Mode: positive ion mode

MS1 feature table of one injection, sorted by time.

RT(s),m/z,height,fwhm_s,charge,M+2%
1061,577.497,4.3e1,5,-,-
1061,1346.566,3.2e1,5,-,-
1061,585.462,3.1e1,4,-,-
1061,560.479,2.8e1,6,-,-
1061,561.483,2.3e1,3,-,-
1061,1285.619,2.3e1,4,-,-
1061,872.707,2.2e1,3,-,-
1061,1179.652,1.9e1,4,-,-
1061,877.759,4.5e1,10,-,-
1061,1314.615,3.9e1,6,-,-
1061,1081.701,3.6e1,2,-,-
1061,641.531,3.5e1,4,-,-
1061,689.628,3.3e1,5,-,-
1061,1222.636,3.0e1,5,-,-
1061,512.472,2.8e1,5,-,-
1061,1249.621,1.9e1,3,-,-
1061,1654.543,1.7e1,5,-,-
1061,741.566,1.5e1,6,-,-
1062,469.892,7.8e1,12,-,-
1062,619.547,5.5e1,7,-,-
1062,1178.671,5.1e1,8,-,-
1062,599.486,4.0e1,4,-,-
1062,1013.719,3.9e1,4,-,-
1062,657.549,3.4e1,6,-,-
1062,1346.543,3.1e1,7,1,-
1062,1045.676,2.5e1,5,-,-
1062,705.777,2.3e1,6,-,-
1062,545.426,2.0e1,4,-,-
1062,589.484,5.1e1,8,-,-
1062,441.267,3.9e1,3,-,-
1062,546.473,3.2e1,7,-,-
1062,1421.677,3.1e1,5,-,-
1062,532.450,2.8e1,6,-,-
1062,215.120,2.1e1,7,-,-
1063,802.729,7.0e1,8,-,-
1063,809.787,5.9e1,7,-,-
1063,581.522,5.2e1,5,-,-
1063,702.621,5.2e1,5,-,-
1063,540.502,4.7e1,5,-,-
1063,730.629,4.5e1,6,-,-
1063,534.456,4.3e1,10,-,-
1063,707.630,3.8e1,5,-,-
1063,1149.681,3.5e1,3,-,-
1063,639.494,2.8e1,5,-,-
1063,961.496,2.1e1,6,-,-
1063,1043.716,2.0e1,3,-,-
1063,1143.636,1.8e1,3,-,-
1063,922.718,1.5e1,4,-,-
1063,690.610,8.1e1,3,-,-
1063,578.512,7.6e1,5,-,-
1063,660.585,7.4e1,5,-,-
1063,1110.690,6.7e1,8,1,-
1063,630.531,6.1e1,5,-,-
1063,741.811,6.0e1,11,-,-
1063,656.548,5.2e1,12,-,-
1063,649.584,5.0e1,6,-,-
1063,551.480,4.9e1,3,-,-
1063,938.689,4.8e1,4,-,-
1063,536.476,4.8e1,9,-,-
1063,839.767,2.8e1,6,-,-
1064,596.564,8.3e1,6,-,-
1064,688.592,6.0e1,5,-,-
1064,554.517,5.4e1,2,-,-
1064,647.573,5.1e1,6,-,-
1064,669.566,4.2e1,4,-,-
1064,535.455,3.5e1,4,-,-
1064,786.752,3.4e1,4,-,-
1064,1353.648,2.2e1,4,-,-
1064,566.521,7.7e1,10,-,-
1064,576.505,6.5e1,5,-,-
1064,623.564,6.4e1,4,-,-
1064,605.857,6.3e1,4,-,-
1064,630.541,6.2e1,7,-,-
1064,603.508,5.3e1,5,-,-
1064,693.598,4.4e1,4,-,-
1064,522.452,4.2e1,6,-,-
1064,614.519,4.0e1,5,-,-
1064,563.496,3.9e1,7,-,-
1064,539.499,3.5e1,4,-,-
1064,1006.649,3.5e1,5,-,-
1064,641.512,3.4e1,5,-,-
1064,748.695,2.8e1,5,-,-
1065,582.542,7.9e1,8,-,-
1065,676.609,7.5e1,5,-,-
1065,673.829,7.1e1,7,-,-
1065,607.539,7.0e1,5,-,-
1065,540.512,6.3e1,10,-,-
1065,562.484,6.0e1,5,-,-
1065,550.482,5.7e1,5,-,-
1065,583.554,3.7e1,5,-,-
1065,1081.714,3.4e1,4,-,-
1065,611.468,2.8e1,6,-,-
1065,556.536,2.5e1,4,-,-
1065,624.580,7.6e1,5,-,-
1065,688.600,7.2e1,4,-,-
1065,652.601,7.0e1,8,-,-
1065,686.591,6.0e1,5,-,-
1065,658.572,5.8e1,7,-,-
1065,645.553,5.8e1,6,-,-
1065,600.491,4.3e1,3,-,-
1065,586.474,4.0e1,6,-,-
1065,1074.627,3.5e1,4,-,-
1065,523.463,2.9e1,3,-,-
1065,498.466,2.1e1,7,-,-
1065,446.861,2.0e1,4,-,-
1066,605.523,6.4e1,7,-,-
1066,629.519,5.5e1,21,-,-
1066,626.519,4.8e1,3,-,-
1066,613.497,4.4e1,4,-,-
1066,413.247,3.0e1,5,-,-
1066,597.573,3.0e1,4,-,-
1066,711.605,2.6e1,3,-,-
1066,493.418,1.8e1,3,-,-
1067,692.646,6.3e1,6,-,-
1067,593.528,6.2e1,6,-,-
1067,588.501,5.6e1,11,-,-
1067,575.475,5.0e1,5,-,-
1067,938.673,4.4e1,4,-,-
1067,584.555,3.9e1,4,-,-
1067,533.435,2.8e1,4,-,-
1067,697.572,2.7e1,6,-,-
1067,482.432,1.9e1,3,-,-
1067,664.604,7.4e1,6,-,-
1067,659.573,5.0e1,4,-,-
1067,696.591,4.6e1,4,-,-
1068,553.499,4.8e1,3,-,-
1068,563.486,3.7e1,3,-,-
1068,507.430,2.0e1,3,-,-
1069,112.521,7.7e1,2,-,-
1069,105.964,4.7e1,3,-,-
1069,101.015,3.6e1,2,-,-
1070,140.957,6.1e1,4,-,-
1070,102.513,5.5e1,2,-,-
1070,404.785,3.2e1,4,-,-
1070,467.249,3.1e1,4,-,-
1070,108.965,2.8e1,4,-,-
1070,224.983,2.2e1,4,-,-
1070,158.003,7.1e1,4,-,-
1071,274.850,7.9e1,6,-,-
1071,169.980,4.5e1,4,-,-
1071,130.011,3.2e1,11,-,-
1072,239.884,6.8e1,6,-,-
1072,165.985,7.9e1,5,-,-
1072,546.613,1.9e1,4,-,-
1072,102.014,1.4e1,4,-,-
1073,353.816,6.8e1,4,-,-
1073,253.898,4.9e1,5,-,-
1073,412.716,3.0e1,3,-,-
1073,214.885,2.3e1,5,-,-
1073,139.472,2.2e1,4,-,-
1073,398.719,1.8e1,5,-,-
1073,172.956,8.0e1,4,-,-
1073,313.801,7.7e1,5,-,-
1073,425.729,5.1e1,2,-,-
1073,133.932,2.0e1,3,-,-
1074,131.932,5.9e1,4,-,-
1074,359.799,1.8e1,6,-,-
1075,169.974,5.5e1,6,-,-
1075,420.762,4.1e1,6,-,-
1075,117.942,2.5e1,4,-,-
1075,110.526,2.4e1,5,-,-
1075,449.770,1.5e1,3,-,-
1075,143.046,1.4e1,4,-,-
1075,112.960,5.8e1,9,-,-
1075,143.039,1.6e1,5,-,-
1076,156.968,4.4e1,9,-,-
1076,260.869,2.4e1,5,-,-
1076,453.757,5.4e1,3,-,-
1076,408.761,4.8e1,7,-,-
1076,126.965,3.6e1,5,-,-
1076,137.985,2.7e1,2,-,-
1076,199.983,2.6e1,4,-,-
1077,114.973,6.4e1,8,-,-
1077,171.992,6.1e1,15,-,-
1077,145.931,5.1e1,12,-,-
1077,169.978,6.1e1,7,-,-
1077,110.523,2.8e1,13,-,-
1078,109.026,2.2e1,6,-,-
1079,147.968,6.8e1,10,-,-
1079,303.864,4.8e1,3,-,-
1079,144.985,4.0e1,5,-,-
1079,117.938,2.7e1,7,-,-
1079,131.972,2.6e1,7,-,-
1079,304.877,2.5e1,14,-,-
1079,163.990,1.8e1,7,-,-
1079,159.969,5.9e1,5,-,-
1079,310.833,4.4e1,4,-,-
1079,338.829,4.2e1,4,-,-
1079,156.966,3.9e1,7,-,-
1079,155.987,2.4e1,3,-,-
1079,131.934,1.7e1,13,-,-
1080,125.475,1.8e1,9,-,-
1080,136.463,1.5e1,5,-,-
1080,206.425,1.5e1,6,-,-
1080,412.731,1.5e1,3,-,-
1080,210.920,3.5e1,10,-,-
1080,385.797,2.3e1,3,-,-
1081,185.918,2.7e1,5,-,-
1081,125.971,1.9e1,11,-,-
1081,183.992,1.7e1,4,-,-
